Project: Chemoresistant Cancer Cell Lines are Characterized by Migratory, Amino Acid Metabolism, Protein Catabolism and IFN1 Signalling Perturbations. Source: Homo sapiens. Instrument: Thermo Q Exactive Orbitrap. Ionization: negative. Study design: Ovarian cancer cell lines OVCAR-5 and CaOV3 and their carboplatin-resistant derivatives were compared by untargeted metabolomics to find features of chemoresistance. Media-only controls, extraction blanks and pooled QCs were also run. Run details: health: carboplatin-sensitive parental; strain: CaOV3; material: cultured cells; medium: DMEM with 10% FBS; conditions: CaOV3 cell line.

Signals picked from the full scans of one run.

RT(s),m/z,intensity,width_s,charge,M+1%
180,652.4923,8.6e5,11,-,-
180,587.2010,7.9e5,11,-,-
180,581.5260,6.9e5,13,-,-
180,496.5887,6.4e5,16,-,-
180,925.6178,6.2e5,5,-,-
180,656.4886,5.5e5,8,-,-
181,571.1797,3.9e6,6,1,36
181,795.5157,3.1e6,11,1,44
181,817.5006,2.9e6,8,1,50
181,843.5147,2.2e6,9,1,53
181,305.7626,1.6e6,58,-,-
181,494.5912,1.5e6,17,-,-
181,743.4848,1.2e6,9,1,50
181,205.8668,6.7e5,26,-,-
181,767.4834,6.6e5,10,-,-
181,488.5979,5.4e5,15,-,-
182,773.5313,4.0e6,11,1,52
182,771.5161,3.4e6,10,-,-
182,745.5006,3.2e6,10,-,-
182,845.5299,2.4e6,10,1,51
182,793.4977,2.0e6,9,1,45
182,769.4997,1.4e6,9,1,44
182,699.4475,8.3e5,6,1,38
182,934.5784,7.7e5,8,1,86
182,575.1768,7.4e5,7,-,-
182,575.3508,7.2e5,8,-,-
182,814.5564,7.0e5,8,-,-
182,789.4689,6.2e5,6,-,-
182,463.2639,5.6e5,9,2,64
183,287.1425,4.1e6,12,-,-
183,272.1189,3.4e6,14,2,33
183,280.1344,3.4e6,11,2,31
183,747.5159,3.0e6,11,-,-
183,797.5311,2.7e6,10,1,52
183,799.5465,2.2e6,9,1,47
183,551.4304,1.4e6,9,1,32
183,719.4855,1.4e6,10,-,-
183,547.2601,1.3e6,10,-,-
183,823.5442,1.3e6,9,1,48
183,908.5620,1.1e6,9,-,-
